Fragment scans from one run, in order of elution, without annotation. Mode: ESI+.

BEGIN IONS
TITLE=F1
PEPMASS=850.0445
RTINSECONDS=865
807.998 100
184.073 49
809.000 17
847.632 9
778.531 9
666.480 8
125.000 8
834.582 7
789.578 7
635.966 7
848.527 7
673.515 6
124.088 6
666.526 6
END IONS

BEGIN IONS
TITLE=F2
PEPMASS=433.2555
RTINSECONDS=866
433.258 100
184.075 22
431.201 9
189.008 9
431.373 8
179.104 7
213.134 6
211.033 6
132.088 5
335.811 5
253.087 5
431.341 5
430.400 5
367.177 5
END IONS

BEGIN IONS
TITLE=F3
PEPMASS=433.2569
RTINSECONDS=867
433.256 100
97.102 22
184.069 18
166.092 16
383.269 14
239.136 14
426.235 14
125.003 13
181.025 12
221.047 12
283.117 11
176.995 10
175.010 10
197.049 10
END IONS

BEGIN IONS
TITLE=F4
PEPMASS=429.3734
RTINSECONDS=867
427.287 100
429.376 97
165.092 94
184.073 61
383.385 51
288.209 46
197.073 44
255.118 42
191.112 41
297.129 41
160.118 38
427.227 35
415.236 34
321.094 33
END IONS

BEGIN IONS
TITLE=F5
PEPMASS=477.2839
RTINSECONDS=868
477.284 100
184.076 7
363.171 6
265.103 5
474.386 5
85.101 4
181.086 4
199.102 4
475.302 4
475.327 4
320.818 3
385.164 3
466.422 3
165.055 3
END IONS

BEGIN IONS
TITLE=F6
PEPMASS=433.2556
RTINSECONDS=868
433.258 100
431.276 12
431.209 9
188.997 8
302.251 7
119.087 7
235.080 7
171.115 7
137.092 7
220.001 7
430.385 6
185.075 6
210.996 6
86.097 6
END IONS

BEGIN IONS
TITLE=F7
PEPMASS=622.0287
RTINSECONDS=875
622.031 100
539.998 12
282.275 7
620.397 7
274.932 6
206.969 6
246.920 6
537.528 6
247.933 6
620.486 6
264.266 5
210.924 5
229.924 4
329.950 4
END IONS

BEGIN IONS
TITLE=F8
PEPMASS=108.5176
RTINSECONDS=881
97.010 100
106.014 85
88.006 30
98.012 26
99.952 9
91.987 9
79.000 7
91.942 7
93.955 6
97.953 4
END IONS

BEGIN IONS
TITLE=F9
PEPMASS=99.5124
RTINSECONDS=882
97.010 100
88.004 62
98.007 19
78.999 14
89.002 12
83.997 4
79.997 3
END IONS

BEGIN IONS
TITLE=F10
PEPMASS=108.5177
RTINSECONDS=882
97.010 100
88.005 43
98.013 42
106.014 41
83.997 26
89.003 15
100.011 14
107.013 13
87.981 10
76.945 9
98.092 8
78.998 8
103.949 7
87.096 7
END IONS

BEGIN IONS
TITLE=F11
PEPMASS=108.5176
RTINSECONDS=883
98.012 100
97.009 80
106.015 67
88.004 59
107.017 36
79.000 28
89.001 18
87.002 10
85.008 9
99.004 9
93.957 8
75.942 7
96.010 7
80.944 6
END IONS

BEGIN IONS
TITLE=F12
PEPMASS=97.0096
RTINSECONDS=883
97.011 100
88.005 46
94.010 9
78.931 4
END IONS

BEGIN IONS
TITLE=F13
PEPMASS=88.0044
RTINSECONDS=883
88.004 100
84.002 32
76.936 17
79.998 14
78.999 13
77.001 12
74.996 11
END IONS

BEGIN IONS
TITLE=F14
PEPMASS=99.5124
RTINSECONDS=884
97.010 100
88.004 65
98.007 24
78.999 13
89.003 12
79.997 6
END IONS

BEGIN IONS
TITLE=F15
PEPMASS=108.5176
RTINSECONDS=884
88.004 100
87.004 94
98.012 86
97.010 65
106.014 38
86.006 36
96.009 31
79.001 16
89.906 13
105.010 13
75.943 12
97.948 12
78.000 11
93.956 8
END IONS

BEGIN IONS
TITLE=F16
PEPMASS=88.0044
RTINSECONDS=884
88.003 100
79.000 73
85.021 4
END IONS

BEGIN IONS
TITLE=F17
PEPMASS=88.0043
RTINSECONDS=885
88.003 100
85.010 75
74.995 72
85.022 71
86.006 71
82.996 48
76.926 39
END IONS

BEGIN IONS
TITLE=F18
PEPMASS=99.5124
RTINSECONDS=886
97.010 100
96.010 50
88.005 50
87.004 40
98.006 22
89.003 14
88.023 10
79.000 7
97.030 6
77.999 6
83.997 5
END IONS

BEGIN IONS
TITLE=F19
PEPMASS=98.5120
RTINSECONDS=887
87.004 100
96.009 69
97.010 20
77.998 15
88.005 12
88.024 4
86.008 4
END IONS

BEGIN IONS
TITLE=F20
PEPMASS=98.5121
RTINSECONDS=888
87.004 100
96.009 84
77.999 17
97.010 14
88.005 7
88.021 4
END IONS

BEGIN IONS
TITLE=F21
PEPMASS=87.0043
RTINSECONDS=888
78.001 100
82.003 93
END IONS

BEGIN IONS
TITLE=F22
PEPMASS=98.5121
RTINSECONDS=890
87.004 100
96.009 76
77.999 16
97.009 7
88.004 4
END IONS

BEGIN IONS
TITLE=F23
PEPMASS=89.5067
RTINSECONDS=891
87.004 100
77.999 15
82.997 3
END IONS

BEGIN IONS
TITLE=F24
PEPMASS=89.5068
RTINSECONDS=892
87.004 100
77.999 16
82.997 3
END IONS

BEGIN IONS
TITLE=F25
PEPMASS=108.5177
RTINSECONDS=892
87.004 100
96.009 61
77.999 20
86.007 7
95.012 7
105.015 6
END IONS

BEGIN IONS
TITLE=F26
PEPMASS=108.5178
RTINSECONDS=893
87.004 100
96.009 61
77.998 20
86.007 8
105.015 8
95.012 5
82.997 5
END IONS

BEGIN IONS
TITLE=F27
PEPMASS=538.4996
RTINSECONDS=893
507.494 100
498.489 46
214.919 24
495.737 22
322.947 20
338.841 19
228.908 18
519.494 18
241.000 17
445.867 17
292.833 16
212.842 16
229.925 15
279.874 15
END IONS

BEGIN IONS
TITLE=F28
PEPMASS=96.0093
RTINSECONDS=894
86.007 100
96.009 43
76.999 22
87.003 22
94.006 18
83.042 17
85.008 16
90.958 15
80.052 13
85.985 13
90.936 11
77.997 9
END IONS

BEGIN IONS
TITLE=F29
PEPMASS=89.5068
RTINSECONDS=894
87.004 100
77.999 16
END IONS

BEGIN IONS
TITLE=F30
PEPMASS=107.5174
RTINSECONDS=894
86.006 100
87.005 77
95.011 61
88.933 48
96.009 20
104.018 13
99.018 8
85.009 8
77.999 7
88.954 7
94.014 7
80.943 6
84.959 5
88.991 5
END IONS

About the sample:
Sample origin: Homo sapiens
Mass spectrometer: maXis 4G
Preparation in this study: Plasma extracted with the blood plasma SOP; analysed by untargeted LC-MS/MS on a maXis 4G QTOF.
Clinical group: healthy
Material: blood plasma
Title: Nobel twin study blood plasma
